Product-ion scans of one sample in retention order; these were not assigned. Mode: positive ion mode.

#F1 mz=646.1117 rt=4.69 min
110.0733 24
166.0644 22
183.1515 30
217.1211 63
223.1581 25
234.1260 29
251.1530 100
314.1745 54
364.2390 73
574.3782 29

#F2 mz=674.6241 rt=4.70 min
110.0734 52
183.1519 38
211.1472 29
217.1216 83
251.1539 22
314.1761 81
347.1899 23
365.1978 100
366.2005 24
478.2823 56

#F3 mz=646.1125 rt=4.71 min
110.0733 30
183.1516 44
211.1461 31
217.1212 71
223.1585 39
234.1267 33
251.1526 100
314.1758 67
364.2389 66
574.3780 31

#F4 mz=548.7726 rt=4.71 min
120.0828 100
183.1517 23
211.1477 16
279.1739 19
325.0901 21
339.2066 36
345.1171 27
355.1003 27
373.1123 21
410.2443 16

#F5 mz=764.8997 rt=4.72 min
86.0993 40
120.0827 100
216.1271 47
231.1746 37
295.1689 74
452.2212 35
478.7364 40
487.7398 35
621.3688 36
736.4454 68

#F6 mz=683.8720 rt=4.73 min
86.0988 43
120.0831 100
182.0845 34
295.1695 40
371.1947 87
371.6957 37
403.1817 39
406.7131 63
407.2138 37
613.3210 57

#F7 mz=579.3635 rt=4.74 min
110.0735 25
130.0520 49
147.0790 76
183.1518 24
211.1468 24
260.1635 27
347.1877 26
365.1974 100
366.2018 22
478.2838 60

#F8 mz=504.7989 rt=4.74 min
101.0733 15
136.0778 100
183.1530 43
211.1455 19
242.1535 10
249.1631 38
264.1371 17
339.2051 54
340.2114 12
502.2706 22

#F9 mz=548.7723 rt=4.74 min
120.0831 100
183.1507 21
325.0910 18
327.1056 21
337.0925 18
339.2067 36
345.1159 32
355.1001 30
373.1145 17
410.2473 24

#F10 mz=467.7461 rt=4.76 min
86.0992 14
101.0733 13
120.0833 100
132.1048 14
171.0797 60
183.1523 75
211.1470 30
219.0835 41
339.2083 42
410.2471 16

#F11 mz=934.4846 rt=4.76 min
183.1528 30
339.2083 100
344.1332 38
410.2465 47
478.2737 29
656.3171 74
657.3198 27
688.4138 67
803.3879 30
934.4851 34

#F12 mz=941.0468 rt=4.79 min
336.1246 69
348.1250 64
366.1361 85
384.1477 79
441.3144 72
913.5287 72
914.0296 70
931.5389 68
932.0420 73
941.0472 100

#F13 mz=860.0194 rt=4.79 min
169.1367 53
197.1322 36
230.1178 51
258.1131 63
615.8823 35
730.9650 51
731.4664 40
850.5120 41
851.0135 38
860.0190 100

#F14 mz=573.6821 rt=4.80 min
86.0990 30
167.0850 30
169.1364 100
197.1317 56
212.1069 52
230.1168 68
231.1746 39
240.1007 46
258.1136 52
510.8105 31

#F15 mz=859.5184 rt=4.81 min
169.1366 88
197.1323 61
230.1181 82
240.1026 45
258.1131 96
730.9640 49
731.4660 49
850.5118 45
851.0137 51
859.5183 100

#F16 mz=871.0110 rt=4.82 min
120.0833 7
129.1045 7
136.0789 10
197.1348 9
217.1350 8
263.1462 8
296.2006 7
341.1900 9
455.2765 7
871.0092 100

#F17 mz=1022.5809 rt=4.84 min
370.1467 41
400.1569 52
441.3157 58
499.1913 67
529.2025 82
980.5593 35
995.0617 77
995.5636 100
996.0632 67
996.5692 41

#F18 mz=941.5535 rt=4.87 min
136.0785 66
169.1373 20
181.1003 39
197.1326 21
292.1344 100
421.1799 73
441.3150 28
730.3913 19
730.9662 22
941.5529 82

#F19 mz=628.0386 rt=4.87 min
86.0996 21
136.0785 100
169.1363 27
181.1013 54
197.1322 18
231.1741 32
258.1130 16
275.1075 16
292.1338 67
421.1784 29

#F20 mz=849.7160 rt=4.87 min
120.0834 13
147.0789 9
244.1340 56
245.1378 11
341.1887 100
342.1918 22
365.2006 40
366.2025 9
395.2361 10
478.2848 21

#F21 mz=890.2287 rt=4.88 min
227.1067 25
244.1342 53
326.1778 27
341.1884 100
342.1884 26
475.2301 30
583.3323 36
626.3622 17
707.4186 17
725.4315 38

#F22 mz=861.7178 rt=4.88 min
110.0746 10
120.0839 11
147.0792 10
234.1296 12
244.1334 49
341.1883 100
342.1920 25
395.2381 10
442.2529 10
526.2778 9

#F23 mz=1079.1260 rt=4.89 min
357.1878 76
367.1728 63
385.1842 69
441.3147 65
513.2443 63
612.2772 79
642.2903 100
1051.6080 84
1052.1100 94
1052.6101 74

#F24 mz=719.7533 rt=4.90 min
86.0996 59
230.1430 61
231.1748 100
327.1769 63
357.1883 84
367.1729 58
385.1835 72
513.2421 54
612.2785 50
642.2899 71

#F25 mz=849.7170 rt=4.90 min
110.0744 9
120.0841 14
244.1342 58
245.1363 11
251.1553 11
341.1887 100
342.1911 23
365.2010 39
395.2361 10
478.2871 23

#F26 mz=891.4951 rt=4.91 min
159.0965 18
227.1085 15
244.1346 40
314.1758 15
326.1802 19
341.1891 100
342.1919 24
527.2910 22
583.3361 22
725.4360 15

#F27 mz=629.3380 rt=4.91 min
86.0985 24
120.0841 100
136.0782 50
165.0583 22
182.0842 37
212.0785 26
295.1714 30
309.1346 21
548.2686 22
619.3055 30

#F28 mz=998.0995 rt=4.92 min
136.0792 17
249.1657 25
258.1142 32
277.1611 19
405.2225 51
441.3170 26
534.2679 50
843.4779 17
882.5150 15
998.1002 100

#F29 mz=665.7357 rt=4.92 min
86.0997 53
136.0791 100
169.1375 38
231.1757 60
249.1652 89
258.1141 52
277.1609 45
292.1356 42
405.2218 69
534.2676 43

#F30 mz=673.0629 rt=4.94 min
86.0994 30
136.0793 100
169.1386 23
183.1540 16
231.1758 31
249.1655 68
258.1148 25
277.1609 19
292.1361 19
405.2217 30

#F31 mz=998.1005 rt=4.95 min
101.0741 23
136.0787 27
249.1655 42
258.1138 53
277.1613 29
292.1354 25
405.2219 73
441.3160 34
534.2677 61
998.1013 100

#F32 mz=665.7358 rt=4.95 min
86.0994 62
136.0793 100
169.1382 48
231.1757 59
249.1650 87
258.1148 56
277.1604 41
292.1363 39
405.2215 56
534.2656 35

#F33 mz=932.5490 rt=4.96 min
339.2101 24
342.1921 14
410.2473 17
470.2531 28
541.2914 39
688.3636 28
689.3679 13
801.4487 22
802.4539 13
932.5486 100

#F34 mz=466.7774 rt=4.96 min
86.0995 53
120.0842 100
132.1066 25
183.1534 52
201.1109 28
211.1469 26
229.1044 28
339.2107 75
342.1930 59
410.2505 39

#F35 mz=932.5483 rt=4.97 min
244.1345 38
339.2119 31
341.1900 80
342.1919 34
470.2537 39
541.2913 47
542.2958 27
688.3655 35
801.4495 27
932.5469 100

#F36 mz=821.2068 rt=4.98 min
120.0856 21
183.1534 24
223.1606 21
244.1345 81
245.1324 23
251.1560 67
263.1454 21
341.1900 100
342.1895 32
364.2414 70

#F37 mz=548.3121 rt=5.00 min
86.1000 46
120.0848 42
136.0796 100
165.0586 80
182.0859 73
339.2111 91
342.1935 46
410.2502 61
470.2549 45
541.2937 48

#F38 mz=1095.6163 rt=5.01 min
339.2113 26
410.2488 20
470.2548 26
541.2935 34
688.3629 33
801.4508 42
802.4534 18
914.5367 31
915.5400 21
1095.6162 100

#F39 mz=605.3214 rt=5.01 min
120.0842 100
183.1534 30
228.1766 19
245.1930 31
325.0917 22
327.1077 28
339.2107 72
345.1194 22
355.1051 50
410.2502 52

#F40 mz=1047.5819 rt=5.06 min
339.2120 100
344.1375 36
410.2500 57
585.2852 39
656.3254 88
801.5075 43
803.3969 69
804.3993 33
916.4827 58
1047.5811 61

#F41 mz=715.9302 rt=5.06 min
188.0759 45
205.1026 48
211.1503 35
292.1377 62
365.2029 100
393.2479 44
402.1890 25
478.2899 81
479.2935 26
688.4326 51

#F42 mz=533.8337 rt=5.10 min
146.0636 22
159.0966 24
183.1547 56
188.0761 100
189.0806 17
205.1035 29
211.1505 61
292.1371 21
324.2359 29
421.2937 21

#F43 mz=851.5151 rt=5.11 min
169.1385 66
183.1546 29
211.1501 30
231.1770 46
338.1442 62
409.2201 62
437.2158 100
438.2189 23
441.3195 38
550.3022 36

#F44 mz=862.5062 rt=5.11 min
169.1382 19
183.1548 9
211.1503 10
231.1769 16
338.1437 17
409.2204 21
437.2152 32
441.3189 14
550.3027 14
862.5073 100

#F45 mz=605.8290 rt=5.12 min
86.0998 35
120.0853 35
136.0796 58
165.0604 51
171.0827 52
182.0865 57
183.1541 56
219.0866 45
339.2135 100
410.2508 72

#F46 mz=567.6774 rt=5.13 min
70.0690 24
86.1004 21
155.0860 14
169.1378 100
197.1335 37
338.1438 36
404.7371 15
409.2192 24
437.2146 25
511.3170 16

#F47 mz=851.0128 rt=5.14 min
169.1383 93
183.1540 38
211.1497 43
231.1763 55
338.1440 81
409.2194 74
437.2141 100
438.2185 32
441.3182 35
550.3012 40

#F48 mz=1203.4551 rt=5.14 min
136.0796 65
231.1781 57
441.3198 92
539.3322 72
615.8923 51
730.9725 100
731.4721 69
1117.6268 65
1151.7202 87
1152.7297 56

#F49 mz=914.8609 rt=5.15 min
227.1084 87
326.1788 62
340.1723 69
342.1894 41
453.2589 66
455.2743 43
475.2352 100
583.3389 100
638.3667 47
653.3776 99

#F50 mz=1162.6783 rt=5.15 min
136.0788 64
169.1380 56
197.1357 52
231.1764 57
441.3191 62
475.2363 63
730.9736 100
731.4715 64
1094.6982 53
1151.7252 72

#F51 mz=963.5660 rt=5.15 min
120.0846 65
136.0793 100
169.1376 50
183.1541 41
197.1325 46
227.1103 47
244.1364 47
245.1345 41
475.2371 41
583.3394 60

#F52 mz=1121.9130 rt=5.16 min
120.0839 52
136.0796 100
169.1387 84
197.1338 84
213.1658 57
310.2213 73
475.2342 73
583.3375 75
730.9709 71
731.4736 54

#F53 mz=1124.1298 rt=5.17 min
136.0798 80
169.1384 100
197.1336 98
213.1655 67
231.1771 69
310.2203 73
441.3183 68
475.2347 72
583.3399 76
730.9718 84

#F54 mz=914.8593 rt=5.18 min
120.0848 100
136.0796 95
169.1393 45
197.1335 62
217.1399 54
227.1105 47
244.1361 54
245.1366 49
340.1709 50
583.3384 65

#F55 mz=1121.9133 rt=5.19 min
120.0842 61
136.0796 100
169.1380 79
183.1548 50
197.1342 77
441.3200 59
455.2745 51
583.3391 63
638.3660 54
730.9702 51

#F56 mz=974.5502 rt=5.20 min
120.0842 100
136.0793 81
169.1373 72
197.1327 49
245.1353 48
323.1791 47
365.2018 62
392.2019 74
410.2136 47
478.2910 47

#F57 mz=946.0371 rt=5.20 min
86.1002 51
120.0844 83
129.1054 42
136.0792 100
169.1373 50
197.1346 42
217.1392 58
226.1243 56
245.1344 49
251.1553 49

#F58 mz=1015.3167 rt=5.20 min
120.0843 79
136.0800 100
169.1370 62
183.1538 46
197.1339 63
217.1393 60
245.1357 49
326.1799 47
583.3429 46
638.3700 43

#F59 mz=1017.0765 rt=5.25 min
120.0847 100
136.0801 79
169.1376 66
197.1343 57
217.1395 49
226.1250 39
231.1761 39
245.1351 43
326.1805 40
475.2335 43

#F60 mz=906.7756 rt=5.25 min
86.1003 34
120.0848 100
129.1061 35
136.0796 81
169.1384 54
183.1530 40
197.1338 39
217.1390 40
245.1346 34
742.3898 39

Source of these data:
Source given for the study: food metagenome
Instrument: maXis
This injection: material: yogurt; extract: ethanol; method: C18 reversed-phase UHPLC, maXis Impact, positive mode
Title: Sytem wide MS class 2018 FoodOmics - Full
